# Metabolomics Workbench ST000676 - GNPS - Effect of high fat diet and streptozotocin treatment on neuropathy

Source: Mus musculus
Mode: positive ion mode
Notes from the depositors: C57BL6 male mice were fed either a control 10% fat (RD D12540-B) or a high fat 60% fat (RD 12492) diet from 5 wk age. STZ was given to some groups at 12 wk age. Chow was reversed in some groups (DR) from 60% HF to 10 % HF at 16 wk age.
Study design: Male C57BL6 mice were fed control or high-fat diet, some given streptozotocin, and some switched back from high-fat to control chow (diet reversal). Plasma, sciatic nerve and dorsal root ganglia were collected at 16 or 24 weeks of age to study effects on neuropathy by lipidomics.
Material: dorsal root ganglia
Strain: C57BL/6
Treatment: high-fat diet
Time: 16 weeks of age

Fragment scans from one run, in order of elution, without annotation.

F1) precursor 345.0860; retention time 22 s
m/z 57.0438 7.9 | 75.9921 11.3 | 77.9887 5.0 | 89.0568 5.9 | 93.0162 20.2 | 95.0140 12.2 | 110.0419 8.6 | 133.0818 6.3 | 134.0839 5.0 | 152.0676 4.5 | 177.1061 5.4 | 181.9934 30.8 | 183.9902 92.8 | 185.9869 29.5 | 201.0145 4.4 | 236.9925 18.0 | 238.9854 12.8 | 255.0843 5.0 | 285.1570 11.7 | 289.9938 10.2 | 291.9927 20.4 | 301.0835 5.2 | 327.0793 5.7 | 327.1277 9.1 | 327.1895 7.9 | 328.0008 5.7 | 328.0709 78.3 | 328.1940 100.0

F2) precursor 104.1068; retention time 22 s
m/z 56.0512 1.3 | 58.0666 47.2 | 59.0737 4.5 | 60.0820 64.9 | 86.0970 0.7 | 104.1051 100.0

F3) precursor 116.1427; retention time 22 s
m/z 58.0668 1.4 | 70.0668 31.2 | 72.0827 0.9 | 74.0978 21.8 | 86.0960 0.7 | 88.1102 1.0 | 116.1435 100.0

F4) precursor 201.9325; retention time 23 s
m/z 72.0482 1.5 | 95.0867 0.9 | 104.1038 3.3 | 124.0244 4.1 | 136.9415 2.7 | 142.9910 0.5 | 201.9330 100.0

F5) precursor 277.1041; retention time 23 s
m/z 96.9209 1.0 | 112.8958 95.0 | 136.9397 5.2 | 277.1054 100.0

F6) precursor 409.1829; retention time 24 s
m/z 112.8954 14.9 | 114.8927 24.5 | 136.9392 8.0 | 138.9379 2.7 | 210.8715 3.7 | 212.8703 13.2 | 234.9188 4.0 | 236.9163 1.8 | 250.9141 0.8 | 268.8329 2.4 | 276.9016 1.2 | 292.8745 0.7 | 308.8489 6.6 | 309.8545 0.6 | 310.8477 52.7 | 311.0648 0.7 | 327.0361 1.2 | 409.1840 100.0

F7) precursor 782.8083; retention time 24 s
m/z 112.8954 7.6 | 136.9396 9.8 | 210.8717 8.4 | 218.9449 6.1 | 234.9171 32.7 | 292.8765 51.0 | 294.8759 6.5 | 308.8500 64.5 | 310.8448 4.0 | 316.9211 21.5 | 332.8958 36.8 | 334.8922 3.7 | 390.8534 15.0 | 406.8242 16.2 | 414.8949 9.3 | 488.8328 85.2 | 504.6977 4.2 | 504.8058 39.2 | 512.8732 15.2 | 528.8550 6.5 | 586.7359 4.2 | 586.8104 100.0 | 586.8639 4.4 | 602.6725 4.3 | 602.7833 60.2 | 610.8530 15.0 | 626.8259 4.9 | 684.7837 46.6

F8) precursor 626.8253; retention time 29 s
m/z 112.8940 6.6 | 114.8944 6.7 | 136.9397 36.4 | 176.8674 24.8 | 234.9208 61.2 | 240.1540 19.3 | 241.1492 14.5 | 332.8759 11.3 | 332.8913 39.3 | 335.2777 28.4 | 348.1383 23.2 | 364.1251 17.8 | 368.8619 6.0 | 400.8921 18.7 | 425.1281 19.2 | 425.1454 28.8 | 430.8800 38.7 | 462.8666 26.7 | 463.8601 26.7 | 487.9042 6.9 | 528.8527 100.0 | 529.0815 7.1 | 566.7427 22.2 | 566.9772 29.6 | 567.0209 44.4 | 567.0495 7.4

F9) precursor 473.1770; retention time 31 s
m/z 59.0634 9.5 | 86.0690 1.3 | 97.0813 0.8 | 112.8968 3.0 | 137.0348 3.0 | 180.0493 0.7 | 180.0632 1.2 | 182.1886 4.4 | 213.0505 1.5 | 213.0600 0.5 | 253.0729 1.2 | 269.0787 2.7 | 283.0953 1.6 | 283.1138 0.9 | 317.1660 0.7 | 343.1028 2.1 | 343.1270 6.1 | 375.0771 2.2 | 375.0981 1.1 | 399.2479 2.6 | 415.1994 2.7 | 415.2210 1.7 | 415.2393 1.1 | 473.1756 100.0

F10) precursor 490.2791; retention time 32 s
m/z 60.0866 1.6 | 102.1299 1.6 | 103.0859 1.2 | 104.1069 100.0 | 106.0817 2.9 | 112.8981 2.8 | 115.0883 5.0 | 235.1525 1.9 | 309.9090 2.9 | 376.2503 1.2 | 377.2665 4.7 | 386.1096 2.4 | 392.8995 1.6 | 414.2168 51.7 | 416.2141 14.9 | 416.2436 2.5 | 473.2712 2.6 | 473.3184 4.8

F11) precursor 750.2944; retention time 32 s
m/z 364.1194 100.0 | 414.2171 1.1 | 425.1388 25.4 | 750.2911 26.0

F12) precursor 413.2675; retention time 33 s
m/z 88.1131 30.8 | 294.1428 0.6 | 315.0778 0.8 | 315.0963 1.2 | 322.1534 1.0 | 326.1622 2.2 | 331.1678 0.6 | 338.1544 1.2 | 338.1696 1.4 | 352.8898 0.9 | 378.2010 4.1 | 378.2274 1.1 | 396.2239 12.7 | 413.2690 100.0

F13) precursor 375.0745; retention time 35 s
m/z 59.0595 1.1 | 109.1002 2.0 | 136.9388 4.2 | 138.9389 1.7 | 219.1760 4.9 | 277.0761 7.1 | 293.1729 4.1 | 316.2589 1.7 | 318.2820 1.3 | 357.2792 3.6 | 358.1415 4.5 | 375.0776 100.0

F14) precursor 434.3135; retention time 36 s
m/z 59.0626 15.4 | 119.0854 4.9 | 120.0885 2.8 | 121.0914 0.9 | 135.0799 1.9 | 136.0826 1.3 | 282.1430 0.6 | 283.1450 1.0 | 376.2625 2.4 | 416.2205 0.6 | 417.2202 19.4 | 434.3143 100.0

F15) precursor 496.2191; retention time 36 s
m/z 398.2419 13.0 | 414.2163 100.0 | 436.2029 1.7 | 496.2190 11.8

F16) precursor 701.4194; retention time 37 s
m/z 302.1849 1.0 | 326.1621 11.1 | 376.2604 100.0 | 425.1371 1.5 | 437.1909 1.3 | 453.1659 1.6 | 701.4182 92.9

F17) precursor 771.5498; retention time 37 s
m/z 293.2103 1.1 | 376.2602 41.6 | 377.2617 97.5 | 378.1970 3.6 | 378.2656 100.0 | 379.2674 40.6 | 393.2844 23.8 | 394.2910 58.0 | 395.2927 67.0 | 396.2939 26.4 | 398.2325 1.2 | 398.2523 1.0 | 415.2121 1.1 | 453.1617 1.8 | 456.1690 1.0 | 753.5202 3.3 | 754.5267 21.3 | 771.5492 81.3

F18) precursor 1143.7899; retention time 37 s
m/z 376.2615 48.7 | 393.2879 85.9 | 751.5105 29.9 | 768.5446 100.0 | 1143.7930 36.8

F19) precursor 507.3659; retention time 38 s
m/z 86.0970 3.7 | 114.1010 1.7 | 115.0893 6.0 | 132.0758 5.6 | 132.1113 5.4 | 132.1385 42.2 | 140.1422 4.0 | 140.1506 2.3 | 263.7392 1.9 | 300.2780 57.5 | 376.2580 37.6 | 409.1634 4.8 | 425.1369 100.0 | 447.1127 3.8 | 460.4039 13.6 | 460.4226 5.4 | 460.4428 2.5 | 486.4203 13.9 | 490.3080 1.7 | 490.3353 15.1 | 490.3710 7.9

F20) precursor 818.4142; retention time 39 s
m/z 105.0701 1.1 | 119.0863 6.8 | 135.0793 2.2 | 267.1235 1.4 | 281.1406 5.6 | 295.1204 1.5 | 387.1805 24.2 | 393.2881 1.5 | 404.2081 14.5 | 414.2245 2.3 | 415.2106 100.0 | 432.2397 52.9 | 453.1733 1.3 | 633.5867 5.3 | 818.4174 42.5

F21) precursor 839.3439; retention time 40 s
m/z 88.1125 1.4 | 425.1373 25.7 | 453.1698 100.0 | 463.3659 44.3 | 464.3697 50.5 | 839.3403 23.3

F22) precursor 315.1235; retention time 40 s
m/z 59.0622 1.1 | 77.0396 2.6 | 105.0347 12.2 | 131.0909 1.0 | 147.1208 1.1 | 148.1123 3.0 | 149.0591 100.0 | 162.1269 1.5 | 187.1112 5.5 | 227.1491 1.1 | 262.2173 1.4 | 273.1454 1.1 | 279.2253 1.3 | 280.2108 2.0 | 280.2331 3.1 | 298.1880 2.2 | 298.2766 1.1 | 315.1260 8.5

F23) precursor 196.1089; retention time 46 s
m/z 69.9617 1.8 | 77.0382 8.1 | 78.0432 9.3 | 93.0312 1.7 | 94.0378 2.9 | 95.0492 22.2 | 96.0523 25.6 | 113.9497 9.1 | 121.0287 13.2 | 122.0324 21.1 | 123.0808 1.9 | 124.0827 3.4 | 139.0363 1.2 | 140.0399 1.8 | 149.0585 7.3 | 150.0620 22.7 | 154.0966 2.5 | 154.9773 14.2 | 167.0689 23.0 | 168.0717 100.0 | 168.1003 2.0 | 179.0849 1.2

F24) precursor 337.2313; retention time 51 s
m/z 59.0625 45.5 | 123.0786 0.7 | 127.0493 1.1 | 127.0900 0.5 | 149.0957 0.7 | 181.1584 0.6 | 187.0812 1.2 | 201.0492 0.6 | 215.1074 0.9 | 216.9531 0.8 | 277.1830 1.5 | 277.2431 0.5 | 279.0913 2.3 | 279.1029 0.5 | 292.2035 0.7 | 319.1710 1.0 | 319.2272 1.5 | 319.2614 1.8 | 320.0871 1.0 | 337.2264 100.0

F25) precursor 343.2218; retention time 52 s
m/z 59.0633 5.7 | 77.0402 2.0 | 105.0342 25.7 | 149.0612 2.7 | 157.0450 1.2 | 163.0747 100.0 | 204.1741 1.9 | 230.2475 1.4 | 232.2135 1.3 | 241.9911 1.4 | 243.0883 2.1 | 252.0936 1.3 | 255.1139 1.9 | 283.1269 1.3 | 284.2453 2.0 | 297.1118 2.9 | 301.1424 4.1 | 302.1454 23.2 | 307.2834 1.4 | 308.2642 6.9 | 325.2055 4.3 | 325.2343 1.3 | 326.1650 21.0 | 326.2433 2.2 | 326.2805 3.1 | 326.3000 1.2 | 327.0826 2.9 | 343.2259 46.8

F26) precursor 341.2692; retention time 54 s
m/z 59.0613 9.6 | 121.0275 33.7 | 149.0580 93.2 | 151.1427 8.7 | 152.0585 30.1 | 165.0662 9.6 | 177.0860 7.5 | 184.1097 25.7 | 187.1364 15.9 | 191.1087 14.8 | 202.1560 8.0 | 212.1438 8.6 | 219.1006 100.0 | 228.1754 11.1 | 229.0359 7.3 | 229.0482 7.3 | 240.1336 9.2 | 247.0549 9.3 | 258.1054 8.2 | 268.2047 24.5 | 285.2319 37.7 | 300.1767 10.3 | 306.2397 7.9 | 306.2608 9.9 | 309.2296 13.4 | 323.2103 17.8 | 323.2620 28.7 | 324.2729 13.2

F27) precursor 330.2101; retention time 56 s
m/z 91.0546 62.4 | 149.0229 98.0 | 149.0600 1.5 | 165.1303 1.9 | 191.1104 1.2 | 205.0864 41.7 | 239.0696 8.8 | 263.1953 2.1 | 272.2555 7.7 | 277.2147 1.3 | 281.2086 6.5 | 295.2235 2.0 | 295.2299 1.3 | 295.2612 1.7 | 300.2762 1.3 | 313.1437 100.0 | 313.2424 4.3 | 313.2759 1.6 | 330.2097 12.3

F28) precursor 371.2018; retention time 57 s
m/z 59.0631 87.9 | 73.0545 4.1 | 122.0975 5.3 | 148.1096 2.5 | 149.0632 2.5 | 172.1088 2.7 | 178.1164 2.7 | 178.1295 2.7 | 178.1576 32.5 | 191.1659 12.8 | 192.1722 3.8 | 193.1508 2.9 | 194.1555 3.8 | 234.1846 21.0 | 266.9980 3.4 | 268.2636 100.0 | 270.2140 8.4 | 275.2774 7.4 | 315.1289 3.6 | 336.2580 7.5 | 339.2556 2.5 | 353.1344 5.1 | 355.0707 10.3

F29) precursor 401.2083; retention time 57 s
m/z 59.0631 49.9 | 59.0885 0.7 | 88.0796 1.2 | 88.1122 14.8 | 89.1150 5.9 | 157.0979 3.8 | 239.1199 1.3 | 264.2668 2.1 | 280.1565 2.2 | 296.9586 1.5 | 312.3002 3.1 | 319.1144 5.8 | 319.1317 0.8 | 334.2502 2.4 | 341.0995 3.2 | 348.2932 0.8 | 366.3129 4.2 | 401.2064 100.0

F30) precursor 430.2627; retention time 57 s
m/z 88.1123 100.0 | 89.0632 3.5 | 89.1118 2.7 | 115.0754 20.9 | 127.1476 2.1 | 133.0882 4.3 | 169.0230 3.7 | 269.2661 10.8 | 349.2383 3.5 | 372.1726 1.8 | 372.3496 5.4 | 377.2834 3.6 | 412.2828 3.8 | 413.2280 48.6 | 413.3037 23.1
